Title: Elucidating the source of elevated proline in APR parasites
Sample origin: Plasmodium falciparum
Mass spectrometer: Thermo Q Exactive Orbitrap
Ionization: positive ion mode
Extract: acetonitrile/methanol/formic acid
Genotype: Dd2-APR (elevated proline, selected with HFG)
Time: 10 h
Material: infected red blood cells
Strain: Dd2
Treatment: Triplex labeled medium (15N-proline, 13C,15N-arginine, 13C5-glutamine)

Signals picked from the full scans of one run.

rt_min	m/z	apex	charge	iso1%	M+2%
7.79	90.091	3.1e6	1	5	-
7.80	90.091	3.5e6	1	4	-
7.83	132.066	4.0e6	1	6	-
7.83	299.044	1.7e6	1	10	9
7.84	277.062	6.1e7	1	8	9
7.84	410.411	4.6e6	1	29	3
7.84	330.074	2.0e6	1	14	-
7.84	313.108	3.8e6	1	6	5
7.84	370.165	1.4e6	1	13	-
7.85	308.092	1.4e7	1	12	4
7.85	515.162	1.2e7	-	-	-
7.86	261.088	7.8e7	1	9	-
7.86	546.191	3.4e6	1	22	-
7.86	516.165	2.6e6	-	-	-
7.86	739.284	2.2e6	1	34	-
7.86	482.361	1.8e6	1	28	-
7.87	517.158	2.2e6	1	18	-
7.87	499.188	4.3e7	1	19	8
7.87	737.287	1.4e7	1	33	-
7.87	241.110	6.7e6	1	10	5
7.87	263.084	3.3e6	-	-	-
7.87	636.336	1.4e6	1	32	-
7.88	477.206	1.7e8	1	19	8
7.88	531.125	7.9e6	1	22	-
7.88	293.026	5.8e6	1	9	13
7.88	240.105	5.3e6	-	-	-
7.88	715.305	2.9e6	1	37	15
7.89	239.106	9.5e8	1	8	4
7.89	480.204	2.6e6	-	-	-
7.89	99.092	1.7e6	-	-	-
7.90	133.061	1.5e6	-	-	-
7.90	533.125	4.0e6	1	18	41
7.92	106.086	2.3e6	-	-	-
7.93	384.396	4.2e6	1	32	-
7.93	283.070	3.7e6	-	-	-
7.93	368.186	8.8e6	1	17	4
7.93	239.007	2.9e6	-	-	-
7.93	521.170	1.4e6	-	-	-
7.94	141.959	4.3e6	-	-	-
7.94	138.996	2.8e6	-	-	-
